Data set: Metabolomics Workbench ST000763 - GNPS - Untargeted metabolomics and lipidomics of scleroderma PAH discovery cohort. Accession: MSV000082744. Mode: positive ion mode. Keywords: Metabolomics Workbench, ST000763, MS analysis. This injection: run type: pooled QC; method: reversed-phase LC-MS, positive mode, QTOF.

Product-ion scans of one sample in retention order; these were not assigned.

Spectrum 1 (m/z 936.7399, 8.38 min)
BEGIN PEAKS
184.072 ... 6%
792.611 ... 7%
792.637 ... 4%
837.662 ... 3%
838.707 ... 2%
851.698 ... 30%
876.531 ... 3%
876.662 ... 2%
878.698 ... 71%
919.782 ... 2%
936.736 ... 100%
END PEAKS

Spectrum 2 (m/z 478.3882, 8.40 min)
BEGIN PEAKS
88.077 ... 56%
88.112 ... 100%
391.266 ... 13%
478.393 ... 78%
END PEAKS

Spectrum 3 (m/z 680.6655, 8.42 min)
BEGIN PEAKS
59.063 ... 12%
381.300 ... 23%
383.317 ... 20%
407.316 ... 4%
409.333 ... 6%
435.350 ... 8%
463.375 ... 11%
491.416 ... 3%
495.268 ... 3%
519.444 ... 9%
547.474 ... 7%
551.328 ... 6%
563.599 ... 3%
575.503 ... 11%
581.609 ... 5%
603.534 ... 8%
604.603 ... 3%
607.389 ... 10%
645.567 ... 3%
663.454 ... 22%
663.580 ... 2%
680.664 ... 100%
END PEAKS

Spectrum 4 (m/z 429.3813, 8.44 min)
BEGIN PEAKS
88.072 ... 13%
88.113 ... 6%
100.110 ... 13%
100.118 ... 3%
101.115 ... 41%
102.126 ... 10%
121.103 ... 15%
133.102 ... 8%
149.100 ... 25%
163.109 ... 24%
165.089 ... 100%
175.112 ... 13%
187.110 ... 9%
359.290 ... 6%
394.237 ... 13%
END PEAKS

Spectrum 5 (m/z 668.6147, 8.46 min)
BEGIN PEAKS
100.112 ... 4%
236.226 ... 3%
339.296 ... 23%
340.294 ... 14%
341.302 ... 12%
367.324 ... 5%
368.320 ... 9%
368.334 ... 2%
369.333 ... 21%
369.352 ... 3%
605.609 ... 15%
623.626 ... 6%
633.575 ... 84%
633.611 ... 3%
650.640 ... 12%
651.597 ... 11%
668.610 ... 100%
END PEAKS

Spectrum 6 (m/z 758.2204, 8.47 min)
BEGIN PEAKS
73.048 ... 1%
147.065 ... 4%
207.032 ... 4%
221.084 ... 8%
266.999 ... 2%
281.051 ... 35%
295.103 ... 2%
324.986 ... 1%
326.965 ... 4%
341.019 ... 17%
355.070 ... 12%
369.122 ... 1%
400.985 ... 1%
415.037 ... 12%
429.089 ... 19%
475.002 ... 1%
503.108 ... 27%
741.197 ... 1%
755.799 ... 1%
758.220 ... 100%
END PEAKS

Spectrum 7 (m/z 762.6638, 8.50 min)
BEGIN PEAKS
100.113 ... 24%
184.073 ... 45%
221.084 ... 10%
223.084 ... 7%
281.048 ... 16%
282.054 ... 15%
283.047 ... 25%
284.050 ... 16%
341.017 ... 8%
342.018 ... 8%
343.014 ... 17%
344.015 ... 8%
345.011 ... 6%
355.067 ... 7%
357.069 ... 9%
431.087 ... 15%
505.103 ... 14%
506.104 ... 7%
507.100 ... 15%
645.624 ... 12%
663.449 ... 7%
762.656 ... 100%
END PEAKS

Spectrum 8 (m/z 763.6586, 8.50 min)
BEGIN PEAKS
59.063 ... 8%
100.113 ... 14%
184.073 ... 36%
185.081 ... 8%
221.089 ... 8%
282.050 ... 18%
283.048 ... 19%
285.049 ... 9%
341.022 ... 8%
342.014 ... 9%
343.016 ... 11%
419.031 ... 9%
420.038 ... 13%
430.093 ... 8%
432.088 ... 15%
505.102 ... 9%
506.104 ... 19%
507.098 ... 17%
508.109 ... 18%
552.329 ... 8%
703.560 ... 9%
763.651 ... 100%
END PEAKS

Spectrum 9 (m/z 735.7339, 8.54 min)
BEGIN PEAKS
88.113 ... 21%
262.252 ... 12%
264.266 ... 4%
278.283 ... 18%
280.260 ... 3%
282.280 ... 2%
296.297 ... 3%
339.288 ... 2%
600.603 ... 9%
612.611 ... 3%
618.616 ... 83%
630.615 ... 62%
636.627 ... 29%
644.633 ... 3%
648.627 ... 20%
718.542 ... 4%
735.732 ... 100%
END PEAKS

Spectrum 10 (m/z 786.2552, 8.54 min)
BEGIN PEAKS
184.072 ... 100%
281.052 ... 6%
355.070 ... 58%
784.070 ... 10%
END PEAKS

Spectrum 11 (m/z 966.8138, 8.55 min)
BEGIN PEAKS
74.099 ... 1%
88.082 ... 1%
100.113 ... 5%
184.065 ... 1%
282.276 ... 3%
308.299 ... 2%
561.532 ... 1%
587.539 ... 1%
726.529 ... 2%
849.718 ... 8%
879.697 ... 9%
966.800 ... 100%
END PEAKS

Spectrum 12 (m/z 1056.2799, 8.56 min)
BEGIN PEAKS
223.063 ... 1%
267.000 ... 1%
281.051 ... 4%
297.083 ... 1%
341.017 ... 5%
355.069 ... 16%
371.101 ... 19%
415.038 ... 1%
429.089 ... 9%
445.119 ... 13%
503.110 ... 2%
519.138 ... 2%
593.163 ... 1%
1056.273 ... 100%
END PEAKS

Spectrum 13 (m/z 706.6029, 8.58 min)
BEGIN PEAKS
261.219 ... 3%
333.276 ... 7%
339.286 ... 3%
383.310 ... 2%
385.346 ... 11%
407.315 ... 11%
409.319 ... 3%
409.335 ... 5%
411.349 ... 15%
433.332 ... 8%
489.392 ... 2%
519.444 ... 2%
547.474 ... 7%
573.485 ... 11%
601.517 ... 7%
607.614 ... 3%
607.633 ... 2%
629.534 ... 5%
671.560 ... 12%
689.553 ... 3%
689.584 ... 8%
706.595 ... 100%
END PEAKS

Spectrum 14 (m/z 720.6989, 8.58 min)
BEGIN PEAKS
59.063 ... 7%
88.113 ... 3%
100.112 ... 3%
184.074 ... 12%
296.297 ... 4%
317.219 ... 3%
369.353 ... 11%
579.530 ... 100%
605.552 ... 4%
619.615 ... 3%
621.307 ... 3%
633.642 ... 11%
660.638 ... 3%
685.604 ... 2%
685.669 ... 4%
702.532 ... 3%
703.481 ... 2%
703.551 ... 5%
720.689 ... 73%
END PEAKS

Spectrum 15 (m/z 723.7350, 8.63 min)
BEGIN PEAKS
88.113 ... 32%
250.253 ... 2%
264.269 ... 18%
282.281 ... 3%
369.352 ... 12%
370.357 ... 16%
588.606 ... 3%
600.608 ... 6%
606.617 ... 7%
618.619 ... 83%
624.629 ... 16%
636.629 ... 31%
688.572 ... 2%
723.732 ... 100%
END PEAKS

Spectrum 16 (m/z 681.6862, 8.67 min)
BEGIN PEAKS
250.246 ... 14%
264.269 ... 20%
282.284 ... 13%
313.239 ... 3%
369.354 ... 21%
370.362 ... 11%
385.348 ... 5%
496.278 ... 7%
566.523 ... 5%
594.602 ... 7%
600.615 ... 23%
608.372 ... 7%
608.396 ... 11%
618.616 ... 100%
618.654 ... 10%
619.621 ... 5%
636.624 ... 40%
646.574 ... 18%
646.602 ... 4%
663.582 ... 6%
664.451 ... 95%
664.572 ... 8%
END PEAKS

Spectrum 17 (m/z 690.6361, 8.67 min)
BEGIN PEAKS
184.071 ... 4%
369.332 ... 5%
369.355 ... 4%
655.572 ... 6%
673.496 ... 10%
690.629 ... 100%
END PEAKS

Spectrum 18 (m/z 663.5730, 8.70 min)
BEGIN PEAKS
147.111 ... 4%
161.135 ... 4%
262.260 ... 10%
263.251 ... 5%
265.269 ... 4%
265.284 ... 6%
295.230 ... 8%
308.299 ... 6%
369.347 ... 27%
369.358 ... 6%
439.206 ... 9%
495.243 ... 13%
495.262 ... 30%
549.458 ... 8%
551.311 ... 12%
551.334 ... 33%
607.386 ... 63%
607.421 ... 3%
645.542 ... 6%
645.569 ... 27%
645.637 ... 100%
645.666 ... 9%
END PEAKS

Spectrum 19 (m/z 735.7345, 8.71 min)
BEGIN PEAKS
184.072 ... 2%
236.232 ... 5%
250.251 ... 7%
264.268 ... 8%
282.281 ... 3%
588.620 ... 3%
600.609 ... 7%
618.618 ... 100%
636.626 ... 32%
735.733 ... 32%
END PEAKS

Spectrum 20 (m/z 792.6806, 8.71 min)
BEGIN PEAKS
88.077 ... 48%
88.112 ... 76%
88.124 ... 14%
184.067 ... 100%
364.145 ... 29%
369.345 ... 58%
607.563 ... 79%
607.607 ... 28%
651.530 ... 96%
705.495 ... 30%
END PEAKS

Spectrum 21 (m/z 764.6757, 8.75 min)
BEGIN PEAKS
83.087 ... 1%
100.113 ... 18%
102.127 ... 1%
184.073 ... 1%
579.536 ... 11%
647.644 ... 1%
665.557 ... 1%
665.661 ... 1%
705.487 ... 1%
762.218 ... 1%
764.674 ... 100%
END PEAKS

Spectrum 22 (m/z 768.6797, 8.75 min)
BEGIN PEAKS
88.075 ... 3%
88.114 ... 15%
100.111 ... 5%
184.073 ... 38%
239.237 ... 3%
308.288 ... 9%
369.354 ... 3%
467.375 ... 83%
495.398 ... 100%
579.542 ... 95%
627.535 ... 31%
653.568 ... 2%
709.512 ... 7%
END PEAKS

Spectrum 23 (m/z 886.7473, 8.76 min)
BEGIN PEAKS
259.206 ... 3%
261.222 ... 2%
569.460 ... 4%
571.471 ... 7%
573.492 ... 6%
575.501 ... 6%
595.467 ... 12%
597.483 ... 7%
833.700 ... 3%
851.712 ... 100%
868.726 ... 2%
886.740 ... 67%
END PEAKS

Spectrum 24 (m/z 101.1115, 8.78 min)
BEGIN PEAKS
53.039 ... 6%
54.043 ... 4%
55.057 ... 27%
56.061 ... 49%
59.062 ... 13%
59.071 ... 2%
60.048 ... 4%
83.088 ... 2%
84.090 ... 64%
101.115 ... 100%
END PEAKS

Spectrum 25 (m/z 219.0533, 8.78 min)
BEGIN PEAKS
54.987 ... 10%
71.953 ... 8%
98.976 ... 100%
158.999 ... 33%
159.031 ... 46%
END PEAKS

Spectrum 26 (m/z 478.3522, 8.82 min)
BEGIN PEAKS
88.077 ... 13%
88.114 ... 100%
END PEAKS

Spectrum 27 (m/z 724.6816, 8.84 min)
BEGIN PEAKS
74.098 ... 17%
75.100 ... 4%
100.113 ... 8%
219.203 ... 7%
259.249 ... 4%
264.267 ... 22%
265.266 ... 5%
361.263 ... 4%
369.352 ... 75%
432.333 ... 4%
432.356 ... 4%
607.512 ... 6%
609.593 ... 5%
615.638 ... 11%
632.617 ... 5%
633.636 ... 100%
650.650 ... 5%
651.647 ... 38%
689.495 ... 6%
689.598 ... 15%
707.512 ... 25%
724.685 ... 20%
END PEAKS

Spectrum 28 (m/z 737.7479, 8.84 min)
BEGIN PEAKS
88.114 ... 30%
264.268 ... 25%
282.280 ... 4%
602.622 ... 3%
614.622 ... 9%
632.633 ... 100%
650.644 ... 32%
737.746 ... 99%
END PEAKS

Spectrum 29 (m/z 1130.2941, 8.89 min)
BEGIN PEAKS
223.064 ... 1%
266.999 ... 1%
281.051 ... 3%
297.081 ... 1%
341.018 ... 4%
355.070 ... 12%
371.102 ... 17%
415.036 ... 1%
429.089 ... 8%
445.120 ... 12%
503.107 ... 2%
519.141 ... 2%
593.158 ... 1%
1130.294 ... 100%
END PEAKS

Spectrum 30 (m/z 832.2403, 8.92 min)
BEGIN PEAKS
147.066 ... 3%
207.033 ... 3%
221.085 ... 12%
266.999 ... 4%
281.052 ... 20%
295.103 ... 3%
326.967 ... 2%
341.019 ... 9%
355.070 ... 49%
369.123 ... 1%
400.986 ... 3%
415.038 ... 8%
429.089 ... 12%
489.056 ... 2%
503.108 ... 11%
577.126 ... 5%
815.213 ... 3%
832.238 ... 100%
END PEAKS

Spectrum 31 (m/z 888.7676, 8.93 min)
BEGIN PEAKS
261.221 ... 4%
571.470 ... 8%
573.489 ... 7%
575.500 ... 12%
597.488 ... 10%
599.503 ... 9%
601.517 ... 2%
835.711 ... 3%
853.724 ... 100%
888.756 ... 51%
END PEAKS

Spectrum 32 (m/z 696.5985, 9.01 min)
BEGIN PEAKS
293.212 ... 3%
311.218 ... 5%
369.352 ... 42%
370.358 ... 11%
397.334 ... 5%
409.330 ... 3%
411.347 ... 2%
423.350 ... 5%
437.368 ... 3%
439.370 ... 2%
451.386 ... 2%
495.435 ... 2%
563.498 ... 2%
579.537 ... 6%
580.539 ... 4%
581.540 ... 61%
660.666 ... 2%
661.611 ... 5%
678.657 ... 4%
678.685 ... 8%
679.549 ... 3%
696.591 ... 100%
END PEAKS

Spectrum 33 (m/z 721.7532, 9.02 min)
BEGIN PEAKS
59.063 ... 79%
88.114 ... 9%
184.070 ... 4%
268.300 ... 6%
369.351 ... 8%
370.357 ... 7%
451.218 ... 5%
580.537 ... 25%
604.640 ... 20%
616.620 ... 6%
622.650 ... 100%
634.649 ... 19%
686.615 ... 23%
721.753 ... 45%
END PEAKS

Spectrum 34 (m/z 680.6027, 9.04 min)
BEGIN PEAKS
215.181 ... 4%
277.210 ... 2%
287.274 ... 4%
365.320 ... 6%
367.340 ... 18%
369.352 ... 97%
383.332 ... 5%
439.220 ... 2%
495.252 ... 10%
495.278 ... 3%
551.328 ... 15%
565.514 ... 4%
607.390 ... 22%
645.558 ... 40%
663.451 ... 100%
680.607 ... 15%
END PEAKS

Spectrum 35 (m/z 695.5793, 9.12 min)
BEGIN PEAKS
309.237 ... 4%
327.248 ... 4%
369.353 ... 15%
580.537 ... 100%
695.579 ... 57%
END PEAKS

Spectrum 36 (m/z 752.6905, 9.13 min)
BEGIN PEAKS
59.064 ... 23%
88.077 ... 45%
88.113 ... 100%
135.121 ... 6%
361.276 ... 17%
365.162 ... 27%
369.348 ... 58%
383.165 ... 13%
495.350 ... 6%
523.457 ... 12%
647.575 ... 7%
653.667 ... 23%
734.653 ... 14%
735.600 ... 10%
750.275 ... 28%
END PEAKS

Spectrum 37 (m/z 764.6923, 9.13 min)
BEGIN PEAKS
83.088 ... 1%
88.114 ... 1%
100.113 ... 14%
102.128 ... 1%
367.339 ... 1%
369.349 ... 8%
579.532 ... 6%
647.569 ... 1%
682.617 ... 1%
682.647 ... 1%
702.610 ... 2%
746.680 ... 6%
764.686 ... 100%
END PEAKS

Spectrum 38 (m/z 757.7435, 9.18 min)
BEGIN PEAKS
55.057 ... 1%
83.087 ... 3%
100.113 ... 54%
337.241 ... 2%
338.245 ... 2%
697.586 ... 5%
757.742 ... 100%
END PEAKS

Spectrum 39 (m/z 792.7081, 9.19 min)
BEGIN PEAKS
74.098 ... 1%
83.087 ... 1%
100.113 ... 13%
184.072 ... 1%
337.234 ... 1%
337.247 ... 1%
369.354 ... 2%
651.527 ... 2%
696.588 ... 2%
732.542 ... 1%
732.569 ... 1%
732.607 ... 1%
756.612 ... 1%
762.518 ... 1%
774.532 ... 1%
792.701 ... 100%
END PEAKS

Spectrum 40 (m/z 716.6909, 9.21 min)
BEGIN PEAKS
59.063 ... 26%
282.280 ... 1%
438.369 ... 1%
639.613 ... 2%
714.405 ... 1%
716.691 ... 100%
END PEAKS

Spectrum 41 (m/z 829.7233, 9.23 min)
BEGIN PEAKS
135.113 ... 2%
184.073 ... 9%
239.234 ... 3%
243.206 ... 2%
261.224 ... 7%
313.271 ... 6%
317.243 ... 2%
499.447 ... 3%
549.404 ... 2%
551.501 ... 32%
573.490 ... 34%
681.627 ... 3%
687.570 ... 9%
769.517 ... 6%
769.559 ... 3%
769.602 ... 2%
771.615 ... 2%
811.696 ... 3%
811.731 ... 5%
812.637 ... 3%
812.673 ... 3%
829.721 ... 100%
END PEAKS

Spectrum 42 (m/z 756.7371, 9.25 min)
BEGIN PEAKS
83.085 ... 3%
100.113 ... 9%
184.074 ... 19%
262.260 ... 2%
337.244 ... 62%
416.307 ... 6%
687.577 ... 9%
688.569 ... 4%
696.588 ... 100%
756.739 ... 33%
END PEAKS

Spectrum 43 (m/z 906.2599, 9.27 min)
BEGIN PEAKS
147.066 ... 1%
207.033 ... 2%
221.084 ... 7%
266.999 ... 2%
281.051 ... 8%
295.104 ... 2%
341.019 ... 10%
355.070 ... 23%
369.124 ... 1%
400.986 ... 1%
415.036 ... 2%
429.088 ... 32%
489.054 ... 1%
503.108 ... 3%
577.125 ... 1%
651.148 ... 1%
889.228 ... 2%
903.364 ... 1%
906.258 ... 100%
END PEAKS

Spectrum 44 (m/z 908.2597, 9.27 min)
BEGIN PEAKS
207.032 ... 1%
221.084 ... 4%
222.085 ... 1%
223.081 ... 1%
266.999 ... 1%
281.051 ... 4%
282.051 ... 2%
283.048 ... 1%
295.104 ... 1%
341.019 ... 5%
342.019 ... 2%
343.015 ... 3%
355.070 ... 10%
356.071 ... 5%
357.068 ... 6%
429.089 ... 11%
430.089 ... 7%
431.087 ... 11%
503.108 ... 1%
505.107 ... 1%
891.240 ... 2%
908.257 ... 100%
END PEAKS

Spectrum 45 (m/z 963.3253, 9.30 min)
BEGIN PEAKS
74.099 ... 13%
75.102 ... 1%
601.543 ... 3%
602.509 ... 3%
927.718 ... 7%
927.747 ... 4%
927.806 ... 2%
928.722 ... 4%
945.756 ... 10%
963.321 ... 100%
END PEAKS

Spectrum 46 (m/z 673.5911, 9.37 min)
BEGIN PEAKS
95.085 ... 3%
123.115 ... 2%
147.128 ... 2%
161.131 ... 3%
175.145 ... 3%
203.175 ... 5%
233.220 ... 4%
241.201 ... 2%
243.206 ... 4%
259.238 ... 9%
305.243 ... 11%
367.338 ... 16%
369.350 ... 96%
673.593 ... 100%
END PEAKS

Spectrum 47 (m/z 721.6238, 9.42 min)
BEGIN PEAKS
59.067 ... 6%
369.353 ... 6%
439.385 ... 2%
451.211 ... 41%
493.434 ... 5%
521.465 ... 7%
580.543 ... 16%
721.621 ... 100%
END PEAKS

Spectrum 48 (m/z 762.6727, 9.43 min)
BEGIN PEAKS
100.113 ... 28%
184.072 ... 78%
295.225 ... 10%
369.349 ... 48%
461.364 ... 9%
463.373 ... 43%
465.395 ... 24%
467.412 ... 13%
489.390 ... 91%
495.441 ... 90%
517.419 ... 22%
521.448 ... 18%
523.468 ... 17%
545.445 ... 15%
549.484 ... 37%
551.501 ... 36%
573.485 ... 18%
575.493 ... 26%
577.513 ... 100%
603.536 ... 51%
680.618 ... 26%
745.628 ... 24%
END PEAKS

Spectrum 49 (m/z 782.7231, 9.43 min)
BEGIN PEAKS
88.077 ... 41%
88.113 ... 54%
184.071 ... 100%
523.472 ... 12%
551.503 ... 59%
723.499 ... 16%
747.615 ... 6%
END PEAKS

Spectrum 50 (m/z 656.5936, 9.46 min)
BEGIN PEAKS
147.114 ... 3%
175.150 ... 4%
203.177 ... 4%
245.222 ... 3%
247.243 ... 2%
257.228 ... 5%
271.223 ... 2%
271.240 ... 3%
281.010 ... 6%
309.045 ... 18%
337.083 ... 7%
369.352 ... 100%
439.386 ... 3%
467.428 ... 3%
579.368 ... 8%
591.373 ... 16%
621.429 ... 5%
639.417 ... 5%
639.444 ... 4%
639.571 ... 8%
END PEAKS

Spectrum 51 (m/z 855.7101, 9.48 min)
BEGIN PEAKS
59.063 ... 5%
184.076 ... 1%
185.073 ... 1%
337.276 ... 1%
558.473 ... 1%
559.467 ... 1%
596.475 ... 1%
599.500 ... 2%
600.522 ... 4%
770.598 ... 4%
770.639 ... 16%
770.689 ... 1%
795.529 ... 1%
795.576 ... 3%
795.644 ... 1%
819.627 ... 1%
838.655 ... 2%
838.710 ... 1%
855.715 ... 100%
END PEAKS

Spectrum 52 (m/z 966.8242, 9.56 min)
BEGIN PEAKS
100.110 ... 10%
292.236 ... 9%
293.228 ... 6%
309.227 ... 6%
311.248 ... 10%
337.279 ... 7%
603.534 ... 73%
604.536 ... 5%
605.544 ... 73%
605.577 ... 6%
621.464 ... 14%
621.497 ... 16%
645.478 ... 17%
647.502 ... 58%
649.516 ... 28%
671.497 ... 10%
671.526 ... 20%
673.496 ... 8%
697.521 ... 16%
931.778 ... 100%
949.677 ... 16%
949.711 ... 20%
END PEAKS

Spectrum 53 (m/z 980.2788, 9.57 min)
BEGIN PEAKS
147.066 ... 1%
207.032 ... 2%
221.084 ... 5%
266.998 ... 1%
281.051 ... 12%
295.103 ... 2%
326.965 ... 1%
341.018 ... 6%
355.070 ... 12%
369.122 ... 1%
400.985 ... 1%
415.037 ... 4%
429.089 ... 19%
489.054 ... 1%
503.109 ... 16%
577.128 ... 1%
725.167 ... 1%
963.245 ... 3%
977.138 ... 1%
980.276 ... 100%
END PEAKS

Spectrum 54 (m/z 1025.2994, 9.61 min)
BEGIN PEAKS
59.063 ... 2%
83.085 ... 1%
100.111 ... 5%
1025.302 ... 100%
END PEAKS

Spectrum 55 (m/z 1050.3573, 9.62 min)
BEGIN PEAKS
88.078 ... 25%
88.114 ... 15%
100.110 ... 3%
1050.368 ... 100%
END PEAKS

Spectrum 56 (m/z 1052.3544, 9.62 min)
BEGIN PEAKS
88.075 ... 17%
88.087 ... 3%
88.113 ... 35%
100.114 ... 4%
1052.369 ... 100%
END PEAKS

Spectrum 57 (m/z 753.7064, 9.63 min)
BEGIN PEAKS
453.394 ... 64%
454.398 ... 100%
467.408 ... 24%
468.415 ... 27%
479.409 ... 54%
480.409 ... 100%
481.428 ... 13%
482.421 ... 15%
493.424 ... 27%
494.429 ... 54%
507.439 ... 14%
508.443 ... 31%
535.467 ... 15%
536.474 ... 28%
538.488 ... 15%
550.488 ... 23%
563.506 ... 26%
564.509 ... 60%
577.516 ... 21%
578.521 ... 66%
592.544 ... 18%
736.654 ... 17%
END PEAKS

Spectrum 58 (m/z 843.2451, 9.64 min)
BEGIN PEAKS
281.058 ... 4%
355.069 ... 12%
356.071 ... 10%
371.100 ... 11%
372.102 ... 5%
373.102 ... 6%
429.095 ... 8%
543.433 ... 6%
545.456 ... 100%
546.455 ... 12%
547.475 ... 17%
571.464 ... 13%
571.495 ... 4%
573.477 ... 6%
573.501 ... 4%
597.495 ... 6%
599.499 ... 51%
601.528 ... 5%
807.691 ... 5%
825.687 ... 29%
826.716 ... 5%
843.248 ... 20%
END PEAKS

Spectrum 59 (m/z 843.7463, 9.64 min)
BEGIN PEAKS
263.236 ... 2%
337.271 ... 2%
543.441 ... 2%
544.443 ... 6%
545.455 ... 53%
546.459 ... 100%
547.470 ... 11%
548.475 ... 19%
549.490 ... 3%
571.472 ... 9%
572.475 ... 15%
574.484 ... 4%
598.488 ... 5%
599.503 ... 23%
600.507 ... 65%
601.527 ... 2%
602.522 ... 8%
808.679 ... 7%
826.697 ... 53%
841.029 ... 3%
END PEAKS

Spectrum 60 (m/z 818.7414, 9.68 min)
BEGIN PEAKS
517.428 ... 13%
518.427 ... 36%
519.437 ... 52%
520.444 ... 47%
521.450 ... 88%
522.459 ... 98%
523.461 ... 100%
544.444 ... 25%
545.448 ... 40%
546.460 ... 24%
547.464 ... 35%
549.479 ... 13%
572.477 ... 26%
573.484 ... 41%
574.490 ... 25%
575.499 ... 39%
600.505 ... 37%
601.510 ... 64%
602.518 ... 12%
603.523 ... 23%
783.677 ... 18%
801.686 ... 95%
END PEAKS

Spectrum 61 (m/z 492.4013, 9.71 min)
BEGIN PEAKS
60.085 ... 6%
100.113 ... 8%
101.115 ... 4%
102.129 ... 100%
149.028 ... 3%
251.038 ... 6%
307.110 ... 8%
325.228 ... 3%
363.175 ... 15%
411.098 ... 6%
419.224 ... 4%
419.242 ... 12%
475.288 ... 8%
475.309 ... 9%
492.402 ... 48%
END PEAKS

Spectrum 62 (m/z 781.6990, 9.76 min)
BEGIN PEAKS
59.063 ... 3%
184.075 ... 3%
211.003 ... 1%
224.045 ... 3%
476.341 ... 2%
480.408 ... 2%
493.435 ... 2%
507.442 ... 3%
527.454 ... 1%
547.468 ... 3%
566.521 ... 1%
575.496 ... 1%
579.519 ... 2%
580.528 ... 2%
597.490 ... 2%
598.483 ... 2%
722.452 ... 2%
722.487 ... 5%
746.617 ... 11%
746.654 ... 2%
764.628 ... 2%
781.689 ... 100%
END PEAKS

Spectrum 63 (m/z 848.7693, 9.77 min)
BEGIN PEAKS
83.087 ... 1%
100.113 ... 19%
537.489 ... 1%
845.961 ... 1%
848.761 ... 100%
END PEAKS
